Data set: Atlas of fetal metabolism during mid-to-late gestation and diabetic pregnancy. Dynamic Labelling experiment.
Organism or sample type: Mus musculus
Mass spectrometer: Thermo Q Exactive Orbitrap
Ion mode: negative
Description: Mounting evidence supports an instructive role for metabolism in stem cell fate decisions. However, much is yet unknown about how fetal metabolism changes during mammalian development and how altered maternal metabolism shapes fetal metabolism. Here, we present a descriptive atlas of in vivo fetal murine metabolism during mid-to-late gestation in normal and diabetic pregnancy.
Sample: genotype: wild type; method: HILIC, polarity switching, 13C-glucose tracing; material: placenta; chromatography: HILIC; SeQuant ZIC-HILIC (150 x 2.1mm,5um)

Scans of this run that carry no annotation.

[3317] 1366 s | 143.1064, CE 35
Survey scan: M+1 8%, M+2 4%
143.1065 100
99.0436 5
125.0590 4
136.0788 4

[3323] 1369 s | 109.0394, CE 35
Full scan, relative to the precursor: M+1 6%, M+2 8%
68.0127 100
83.0487 55
63.9803 43
52.0182 34
58.0253 30

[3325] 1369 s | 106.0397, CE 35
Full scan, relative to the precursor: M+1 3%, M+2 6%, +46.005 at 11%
106.0398 100
65.0131 14
64.0178 10
87.9233 4
78.9413 4

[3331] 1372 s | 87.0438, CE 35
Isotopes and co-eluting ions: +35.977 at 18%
63.3340 100
63.6660 98

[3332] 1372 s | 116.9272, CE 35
116.9272 100
99.9244 22
73.0282 4
60.9917 1

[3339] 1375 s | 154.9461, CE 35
154.9460 100
76.9688 1
136.9480 1

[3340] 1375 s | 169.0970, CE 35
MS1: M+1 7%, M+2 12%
169.0971 100
125.0960 9
71.0124 4

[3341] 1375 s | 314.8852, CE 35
314.8854 100
296.8745 87
274.8943 11
296.8411 5
201.8966 2
61.0341 2

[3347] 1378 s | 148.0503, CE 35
79.9559 100
106.0398 36
121.0278 13
62.9461 10

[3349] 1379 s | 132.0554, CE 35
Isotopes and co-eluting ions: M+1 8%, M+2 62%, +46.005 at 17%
115.9195 100
106.0395 68
91.0291 54
66.0382 35
79.9456 35

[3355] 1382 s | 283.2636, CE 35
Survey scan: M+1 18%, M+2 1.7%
283.2635 100

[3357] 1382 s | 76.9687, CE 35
76.9686 100
59.9659 1
58.9704 1

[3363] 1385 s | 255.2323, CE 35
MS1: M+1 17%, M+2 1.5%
255.2324 100
236.9082 2

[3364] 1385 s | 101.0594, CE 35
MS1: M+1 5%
91.5914 100
74.4113 80
76.0765 75
53.8697 69

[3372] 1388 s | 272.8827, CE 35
116.9272 100
272.8827 4
254.8723 3
236.8601 2

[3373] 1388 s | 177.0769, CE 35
90.9221 100
161.0446 74
87.0072 70
104.1050 49
77.0583 45
153.0461 44

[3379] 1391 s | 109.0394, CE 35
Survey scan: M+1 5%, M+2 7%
68.0129 100
87.8457 78
87.1833 67
63.4436 65
68.1593 65
65.6167 58
77.0133 57
71.4058 57
67.2268 56
64.7897 56

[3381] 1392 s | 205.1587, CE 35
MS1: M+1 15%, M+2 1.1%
205.1589 100
124.0323 1

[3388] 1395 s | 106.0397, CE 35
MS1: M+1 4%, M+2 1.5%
106.0397 100
65.0132 10
64.0180 8
79.0288 1
65.9428 1

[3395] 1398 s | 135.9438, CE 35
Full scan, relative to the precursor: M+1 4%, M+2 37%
109.9407 100
135.9437 69
96.0318 1
95.0240 1

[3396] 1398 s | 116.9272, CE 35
116.9269 100
99.9244 23
73.0281 12
99.0071 2
60.9917 1
58.0084 1

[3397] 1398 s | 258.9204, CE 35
258.9205 100
240.9101 74
214.9129 73
122.9730 7
67.0595 7
93.9646 7
133.9415 7
136.1800 7
138.1218 6
65.0638 6

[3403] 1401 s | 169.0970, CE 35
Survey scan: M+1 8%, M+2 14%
169.0972 100
71.0125 7
125.0961 4
68.0126 3
137.8648 2
137.9068 2

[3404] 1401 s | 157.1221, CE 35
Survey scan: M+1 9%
157.1221 100
113.0595 9
130.0400 4
134.9715 4
113.0960 2
82.9416 2
124.0008 2
59.0121 1

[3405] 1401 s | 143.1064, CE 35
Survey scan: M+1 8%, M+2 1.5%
143.1064 100
99.0437 14
97.0654 3

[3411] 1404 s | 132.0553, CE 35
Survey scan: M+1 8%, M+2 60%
115.9190 100
106.0395 33
91.0289 24
65.0130 20
115.8770 15
68.9944 13
71.0123 13

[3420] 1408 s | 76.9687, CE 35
76.9687 100
59.9659 1
58.9705 1
59.9838 1

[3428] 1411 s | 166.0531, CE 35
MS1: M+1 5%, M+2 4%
166.0531 100
79.9559 36
80.9638 2

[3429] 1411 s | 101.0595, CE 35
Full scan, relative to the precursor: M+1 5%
101.0595 100
60.9917 1

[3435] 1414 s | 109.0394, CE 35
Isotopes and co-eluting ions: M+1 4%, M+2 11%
83.0487 100
83.9740 88
81.9759 79
50.9480 75

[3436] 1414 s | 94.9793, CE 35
76.9686 100
94.9793 59

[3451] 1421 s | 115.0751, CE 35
115.0751 100
71.0124 21
71.0489 21
73.0393 6
59.0125 4

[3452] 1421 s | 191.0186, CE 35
111.0074 100
87.0074 68
85.0280 41
108.0556 26
163.8503 25

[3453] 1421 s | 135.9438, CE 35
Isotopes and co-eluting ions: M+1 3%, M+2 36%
109.9407 100
135.9438 68
63.0821 1
106.0398 1

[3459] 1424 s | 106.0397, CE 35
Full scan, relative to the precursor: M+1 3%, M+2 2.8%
106.0397 100
65.0131 13
64.0179 10
54.9667 1

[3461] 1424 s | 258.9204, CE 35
258.9202 100
214.9133 90
240.9098 83
64.9834 8

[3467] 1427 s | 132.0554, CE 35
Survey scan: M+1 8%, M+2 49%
115.9193 100
68.9942 11
91.0283 10

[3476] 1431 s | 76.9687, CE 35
76.9687 100
59.9658 1

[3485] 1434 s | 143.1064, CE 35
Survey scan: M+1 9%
143.1064 100
99.0438 8
100.9246 8
125.0595 3
117.8699 3
62.0595 2
52.0154 2

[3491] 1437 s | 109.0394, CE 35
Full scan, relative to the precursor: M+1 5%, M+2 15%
79.7197 100
98.9091 95
68.1533 89
57.9902 88
63.8247 88
55.0912 87
53.4059 75

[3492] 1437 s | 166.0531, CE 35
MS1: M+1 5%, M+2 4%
166.0531 100
79.9559 38
80.9637 3

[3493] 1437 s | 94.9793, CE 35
76.9686 100
94.9793 65

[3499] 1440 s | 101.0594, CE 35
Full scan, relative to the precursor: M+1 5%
101.0594 100
91.1850 1
56.9944 1
69.5725 1

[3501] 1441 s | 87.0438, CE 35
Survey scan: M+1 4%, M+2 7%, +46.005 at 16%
87.0437 100
66.0199 6
79.9681 5
83.8701 5

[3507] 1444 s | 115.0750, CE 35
115.0750 100
71.0125 25
71.0488 23
97.0282 8
54.9342 4

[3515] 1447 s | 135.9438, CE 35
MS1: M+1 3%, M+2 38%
109.9407 100
135.9438 66

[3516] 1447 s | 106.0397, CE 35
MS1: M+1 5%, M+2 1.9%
106.0397 100
65.0131 12
64.0179 11
84.0662 2

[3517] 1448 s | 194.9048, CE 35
194.9047 100
176.8944 30
176.9282 17
66.0461 3

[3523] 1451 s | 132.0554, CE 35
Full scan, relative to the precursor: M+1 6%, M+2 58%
115.9194 100
65.0130 19
106.0393 16
101.7282 10
60.5390 9
53.2179 9
52.4399 7

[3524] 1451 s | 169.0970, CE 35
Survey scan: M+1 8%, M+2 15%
169.0971 100
71.0125 6
125.0956 5
140.0534 2
114.8884 2
152.0646 2

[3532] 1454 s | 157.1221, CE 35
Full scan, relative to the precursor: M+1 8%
157.1222 100
113.0594 8
130.0396 2
107.0213 2
119.0017 2
65.0132 1
87.0074 1
113.0698 1
58.0870 1

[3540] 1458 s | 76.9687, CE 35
76.9686 100
59.9658 1

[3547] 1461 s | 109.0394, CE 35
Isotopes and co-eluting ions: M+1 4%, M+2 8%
67.0173 100
105.1443 97
87.7942 96
70.8370 90
66.2849 90
52.4486 83
65.6832 83
62.8571 79

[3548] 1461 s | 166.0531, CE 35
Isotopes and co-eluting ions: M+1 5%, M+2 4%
166.0531 100
79.9559 37
80.9638 3

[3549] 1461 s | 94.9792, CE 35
76.9686 100
94.9792 69

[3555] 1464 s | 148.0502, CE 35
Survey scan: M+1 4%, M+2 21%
79.9559 100
121.0276 94
136.0505 74
63.0895 55

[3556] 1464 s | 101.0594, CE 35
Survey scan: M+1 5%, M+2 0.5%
101.0594 100
60.9917 1

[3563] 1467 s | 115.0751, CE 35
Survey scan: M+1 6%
115.0750 100
71.0124 21
71.0488 19
73.0392 5
59.0123 4
97.0283 4

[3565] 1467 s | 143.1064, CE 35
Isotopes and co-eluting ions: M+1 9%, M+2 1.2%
143.1064 100
99.0438 18
100.9245 6
132.0857 2
133.0068 2

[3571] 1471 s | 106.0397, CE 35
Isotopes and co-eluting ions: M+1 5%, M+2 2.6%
106.0397 100
65.0131 13
64.0179 11
51.9985 1

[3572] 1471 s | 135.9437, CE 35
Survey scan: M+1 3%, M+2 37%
109.9407 100
135.9437 75
93.8942 1
106.9794 1
95.0240 1

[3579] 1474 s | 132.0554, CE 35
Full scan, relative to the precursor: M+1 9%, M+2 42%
115.9194 100
106.0398 25
91.0287 22
65.0131 18

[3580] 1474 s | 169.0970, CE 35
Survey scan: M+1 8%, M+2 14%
169.0972 100
71.0124 7
125.0960 5
100.0897 2
56.9202 1

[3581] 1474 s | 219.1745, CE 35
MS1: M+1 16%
219.1746 100
209.0236 1
78.8821 1

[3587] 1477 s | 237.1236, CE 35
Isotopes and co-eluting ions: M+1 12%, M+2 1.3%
237.1238 100
193.1335 13
150.1275 1
137.0700 1
67.9381 1

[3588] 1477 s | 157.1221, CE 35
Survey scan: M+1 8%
157.1222 100
113.0595 10
130.0401 2
113.0958 2
65.0133 2
53.9331 1

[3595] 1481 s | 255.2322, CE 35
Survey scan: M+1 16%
255.2323 100
254.9057 1

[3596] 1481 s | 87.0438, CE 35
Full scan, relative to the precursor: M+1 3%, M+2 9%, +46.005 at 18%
87.0438 100
79.7819 5
78.1839 4
50.5414 3
55.4935 3
52.5703 3

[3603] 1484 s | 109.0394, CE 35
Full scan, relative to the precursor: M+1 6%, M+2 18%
58.1704 100
79.0146 96
83.0125 95
51.9803 85

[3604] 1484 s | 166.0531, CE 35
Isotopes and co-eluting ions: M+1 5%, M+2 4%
166.0531 100
79.9559 37
80.9639 2

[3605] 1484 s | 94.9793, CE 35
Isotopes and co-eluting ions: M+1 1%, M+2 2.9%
76.9686 100
94.9793 78

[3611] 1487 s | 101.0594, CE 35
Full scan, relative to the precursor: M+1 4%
101.0594 100
56.9944 1
88.3977 1
78.4674 1

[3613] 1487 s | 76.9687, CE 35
76.9687 100
59.9659 1

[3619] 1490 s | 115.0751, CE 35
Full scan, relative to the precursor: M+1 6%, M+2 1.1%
115.0751 100
71.0124 27
71.0488 20
76.1054 5
53.9067 3
63.9726 3

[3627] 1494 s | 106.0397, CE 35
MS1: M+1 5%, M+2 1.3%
106.0397 100
65.0131 14
64.0179 8
96.8775 1
50.9965 1
53.9093 1

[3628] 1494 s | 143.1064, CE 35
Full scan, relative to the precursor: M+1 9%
143.1063 100
99.0438 16
100.9243 6
110.0382 3
99.0801 3
101.0713 2

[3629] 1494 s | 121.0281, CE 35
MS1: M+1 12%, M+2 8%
121.0283 100
79.9560 61
93.0333 26
94.9916 21

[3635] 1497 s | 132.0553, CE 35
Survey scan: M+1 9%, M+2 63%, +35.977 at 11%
115.9193 100
65.0130 19
106.0396 16
113.9291 8

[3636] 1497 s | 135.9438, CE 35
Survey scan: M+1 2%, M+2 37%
109.9406 100
135.9437 74
86.0379 2

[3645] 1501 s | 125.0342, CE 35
125.0345 100
69.0258 24
89.1684 19
94.8236 19
63.2713 17

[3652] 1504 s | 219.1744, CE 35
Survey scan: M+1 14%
219.1745 100
219.1154 5
219.1967 2

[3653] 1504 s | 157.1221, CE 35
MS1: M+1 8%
157.1223 100
113.0594 12
130.0400 7
113.0954 2
134.9720 2
55.0258 1

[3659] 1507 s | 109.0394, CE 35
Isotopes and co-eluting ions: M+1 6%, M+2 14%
83.0490 100
58.6871 82
82.9322 71

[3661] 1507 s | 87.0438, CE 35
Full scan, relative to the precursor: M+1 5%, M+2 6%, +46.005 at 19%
87.0438 100
60.5724 3

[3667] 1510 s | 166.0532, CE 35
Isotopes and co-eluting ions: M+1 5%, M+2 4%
166.0531 100
79.9559 36
80.9637 2

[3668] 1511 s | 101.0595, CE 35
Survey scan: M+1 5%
101.0595 100
56.9945 1
60.9918 1
58.9080 1

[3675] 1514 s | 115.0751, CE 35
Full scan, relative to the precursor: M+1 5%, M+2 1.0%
115.0751 100
71.0125 27
71.0489 18
97.0282 6
73.0395 5
59.0127 4

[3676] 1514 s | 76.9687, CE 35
76.9687 100
59.9660 1

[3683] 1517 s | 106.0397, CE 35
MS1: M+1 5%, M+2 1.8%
106.0397 100
65.0131 16
64.0180 9

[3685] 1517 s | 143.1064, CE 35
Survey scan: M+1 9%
143.1064 100
99.0439 19
100.9247 4
125.0598 3
83.0489 2

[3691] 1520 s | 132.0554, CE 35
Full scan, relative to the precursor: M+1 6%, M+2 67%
115.9194 100
68.9942 14
112.9844 13
106.0394 8
59.0345 7

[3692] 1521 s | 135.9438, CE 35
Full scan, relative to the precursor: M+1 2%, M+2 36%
109.9407 100
135.9437 73
108.0447 2
107.9466 2
94.0394 2
96.0312 1

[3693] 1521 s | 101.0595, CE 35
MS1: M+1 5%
59.0124 100
94.0000 81
62.9133 79
55.0704 62

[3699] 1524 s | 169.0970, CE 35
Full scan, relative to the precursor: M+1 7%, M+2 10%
169.0972 100
71.0125 7
125.0960 5
82.0284 2
152.0950 1

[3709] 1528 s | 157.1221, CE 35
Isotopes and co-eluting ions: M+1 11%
157.1222 100
113.0594 12
134.9713 2
68.0637 1
52.0327 1

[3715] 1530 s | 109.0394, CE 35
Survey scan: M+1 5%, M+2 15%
91.1829 100
83.0486 91
77.7243 90
64.8697 89
93.5263 85
94.0999 83
57.3444 82

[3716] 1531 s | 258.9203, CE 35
258.9204 100
214.9130 85
240.9096 82
94.9828 10

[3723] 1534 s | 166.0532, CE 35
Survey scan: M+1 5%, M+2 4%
166.0532 100
79.9560 34
80.9638 3

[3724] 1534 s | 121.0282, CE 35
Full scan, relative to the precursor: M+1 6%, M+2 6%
121.0283 100
79.9559 51
93.0334 31
94.9916 19
91.0594 6

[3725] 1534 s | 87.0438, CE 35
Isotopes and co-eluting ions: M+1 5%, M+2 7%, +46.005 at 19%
87.0437 100
81.7571 4
85.0487 4
